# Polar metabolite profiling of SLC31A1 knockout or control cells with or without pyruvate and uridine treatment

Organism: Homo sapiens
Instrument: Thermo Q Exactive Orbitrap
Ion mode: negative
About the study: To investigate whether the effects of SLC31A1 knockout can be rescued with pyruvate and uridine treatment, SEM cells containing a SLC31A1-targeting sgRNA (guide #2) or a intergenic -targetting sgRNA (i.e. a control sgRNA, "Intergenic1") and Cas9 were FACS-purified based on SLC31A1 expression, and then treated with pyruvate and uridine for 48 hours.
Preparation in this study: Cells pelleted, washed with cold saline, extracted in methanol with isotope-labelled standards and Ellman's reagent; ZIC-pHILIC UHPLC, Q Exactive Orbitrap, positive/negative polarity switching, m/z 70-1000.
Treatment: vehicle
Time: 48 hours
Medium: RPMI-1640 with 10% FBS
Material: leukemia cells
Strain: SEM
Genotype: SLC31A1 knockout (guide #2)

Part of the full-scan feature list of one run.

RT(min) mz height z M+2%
7.18 271.046 1.9e5 - -
7.18 200.057 1.9e5 - -
7.18 203.020 1.8e5 - -
7.18 369.002 1.6e5 - -
7.18 322.997 1.4e5 - -
7.18 188.025 1.4e5 - -
7.18 290.032 1.3e5 - -
7.18 115.040 1.3e5 - -
7.18 139.005 1.1e5 - -
7.18 157.026 1.1e5 - -
7.18 465.069 9.2e4 - -
7.18 244.055 9.2e4 - -
7.18 256.046 8.3e4 - -
7.18 363.057 7.5e4 - -
7.18 351.075 7.5e4 - -
7.21 321.001 1.0e6 - -
7.21 85.029 9.7e5 - -
7.21 233.048 9.0e5 1 30
7.21 333.047 8.3e5 - -
7.21 189.021 7.6e5 - -
7.21 217.035 7.1e5 - -
7.21 207.051 6.1e5 - -
7.21 169.014 3.2e5 - -
7.21 462.078 2.9e5 - -
7.21 289.056 2.2e5 1 -
7.21 118.030 2.1e5 - -
7.21 389.091 1.8e5 - -
7.21 261.075 1.6e5 - -
7.21 164.028 1.5e5 - -
7.21 197.031 1.5e5 - -
7.21 431.095 1.3e5 - -
7.21 254.015 1.2e5 - -
7.21 433.063 1.2e5 - -
7.21 125.002 1.1e5 - -
7.21 114.020 1.1e5 - -
7.21 123.015 1.1e5 - -
7.21 91.029 1.1e5 - -
7.21 423.079 1.0e5 - -
7.21 431.065 9.6e4 - -
7.21 390.076 8.7e4 - -
7.21 102.028 8.0e4 - -
7.23 495.063 9.9e4 - -
7.23 230.010 7.8e5 1 -
7.23 113.024 6.5e5 - -
7.23 322.004 4.8e5 - -
7.23 245.030 3.3e5 - -
7.23 76.012 3.1e5 - -
7.23 143.035 2.5e5 - -
7.23 397.041 1.8e5 - -
7.23 187.098 1.5e5 - -
7.23 157.014 1.4e5 - -
7.23 173.029 1.2e5 - -
7.23 405.028 9.9e4 - -
7.23 105.048 9.0e4 - -
7.26 187.025 4.7e5 - -
7.26 241.021 3.6e5 - -
7.26 150.002 3.4e5 - -
7.26 199.991 1.7e5 - -
7.26 273.073 1.5e5 - -
7.26 155.035 1.4e5 - -
7.26 112.012 1.2e5 - -
7.26 127.040 1.2e5 - -
7.26 145.051 1.2e5 - -
7.26 256.237 1.1e5 - -
7.28 259.046 8.3e5 - -
7.28 153.019 6.1e5 - -
7.28 183.030 2.7e5 - -
7.28 125.024 2.7e5 - -
7.28 107.024 2.4e5 - -
7.28 166.015 2.0e5 - -
7.28 153.946 9.0e4 - -
7.30 307.989 1.1e6 - -
7.30 426.938 6.1e5 - -
7.30 261.980 1.5e5 - -
7.30 463.082 9.1e4 - -
7.30 286.061 7.9e4 - -
7.31 303.036 1.6e6 - -
7.31 293.052 1.5e6 - -
7.31 180.067 1.1e6 1 -
7.31 141.019 7.7e5 - -
7.31 304.037 6.0e5 - -
7.31 460.078 4.7e5 - -
7.31 215.020 4.4e5 - -
7.31 487.094 3.5e5 1 -
7.31 287.058 3.1e5 - -
7.31 469.084 2.4e5 - -
7.31 425.057 1.9e5 - -
7.31 349.078 1.8e5 - -
7.31 214.036 1.7e5 - -
7.31 563.108 1.6e5 - -
7.31 191.011 1.5e5 - -
7.31 530.120 1.3e5 - -
7.31 260.054 1.2e5 - -
7.31 298.003 1.0e5 - -
7.31 189.091 8.8e4 - -
7.31 417.047 8.7e4 - -
7.31 307.036 8.2e4 - -
7.33 367.007 1.3e6 - -
7.33 453.089 6.1e5 1 -
7.33 190.094 1.4e6 - -
7.33 131.024 1.3e5 - -
7.33 115.076 8.9e4 - -
7.35 297.047 2.2e5 - -
7.36 85.029 9.7e5 - -
7.36 243.051 6.8e5 - -
7.36 531.117 5.5e5 - -
7.36 345.083 3.4e5 - -
7.36 351.012 3.3e5 - -
7.36 406.044 2.9e5 - -
7.36 374.078 2.9e5 - -
7.36 306.036 2.7e5 - -
7.36 368.010 2.3e5 - -
7.36 261.076 1.8e5 - -
7.36 393.068 1.6e5 - -
7.36 118.015 1.5e5 - -
7.36 279.036 1.3e5 - -
7.36 171.139 1.3e5 - -
7.36 276.073 1.3e5 - -
7.36 237.125 1.1e5 - -
7.36 503.086 9.0e4 - -
7.36 170.046 8.8e4 - -
7.36 291.084 8.6e4 - -
7.36 246.062 8.2e4 - -
7.37 294.055 1.8e5 - -
7.38 257.031 1.2e6 1 3
7.38 206.031 1.1e6 1 -
7.38 218.036 7.6e5 - -
7.38 71.014 4.8e5 - -
7.38 170.994 3.5e5 - -
7.38 213.041 1.5e5 - -
7.38 131.017 1.3e5 - -
7.38 96.009 1.2e5 - -
7.38 164.028 1.2e5 - -
7.38 124.040 1.0e5 - -
7.38 134.025 9.7e4 - -
7.38 301.069 9.2e4 - -
7.40 401.057 2.9e5 - -
7.40 449.057 1.1e5 - -
7.40 375.075 1.2e6 1 -
7.40 320.043 2.4e5 - -
7.40 143.108 1.9e5 - -
7.40 390.049 1.9e5 - -
7.40 341.975 1.8e5 - -
7.40 161.036 1.7e5 - -
7.40 225.041 1.5e5 - -
7.40 197.996 1.4e5 - -
7.40 523.074 1.3e5 - -
7.40 474.087 1.3e5 - -
7.40 100.012 1.2e5 - -
7.40 347.044 9.8e4 - -
7.40 475.070 9.4e4 - -
7.40 221.067 8.4e4 - -
7.40 256.023 7.7e4 - -
7.42 395.020 3.3e5 - -
7.42 394.912 2.9e5 - -
7.42 395.008 2.5e5 - -
7.42 416.947 2.0e5 - -
7.42 398.959 1.4e5 - -
7.43 182.995 2.3e5 - -
7.43 151.994 1.2e5 - -
7.43 471.100 9.4e4 - -
7.43 478.088 8.0e4 - -
7.45 260.993 4.9e5 1 8
7.45 478.099 8.7e4 - -
7.45 515.088 8.4e4 - -
7.45 350.976 1.6e6 1 7
7.45 586.993 1.1e6 1 10
7.45 276.988 9.1e5 1 -
7.45 135.056 7.5e5 - -
7.45 122.991 6.0e5 - -
7.45 275.980 5.0e5 - -
7.45 106.996 4.3e5 - -
7.45 303.975 3.8e5 - -
7.45 273.977 3.8e5 - -
7.45 164.989 3.8e5 - -
7.45 102.020 3.7e5 - -
7.45 110.991 3.2e5 - -
7.45 409.044 3.1e5 - -
7.45 422.997 2.8e5 - -
7.45 323.044 2.0e5 - -
7.45 261.980 1.9e5 - -
7.45 379.008 1.9e5 - -
7.45 74.025 1.9e5 - -
7.45 415.010 1.5e5 - -
7.45 321.986 1.5e5 - -
7.45 505.065 1.5e5 - -
7.45 532.120 1.4e5 - -
7.45 166.054 1.4e5 - -
7.45 437.074 1.2e5 - -
7.45 458.903 1.1e5 - -
7.45 408.047 1.0e5 - -
7.45 625.952 9.3e4 - -
7.45 251.997 9.1e4 - -
7.45 584.978 8.6e4 - -
7.45 154.048 8.4e4 - -
7.45 292.965 8.1e4 - -
7.45 382.985 7.9e4 - -
7.45 412.958 7.5e4 - -
7.48 149.046 6.7e5 - -
7.48 71.014 4.6e5 - -
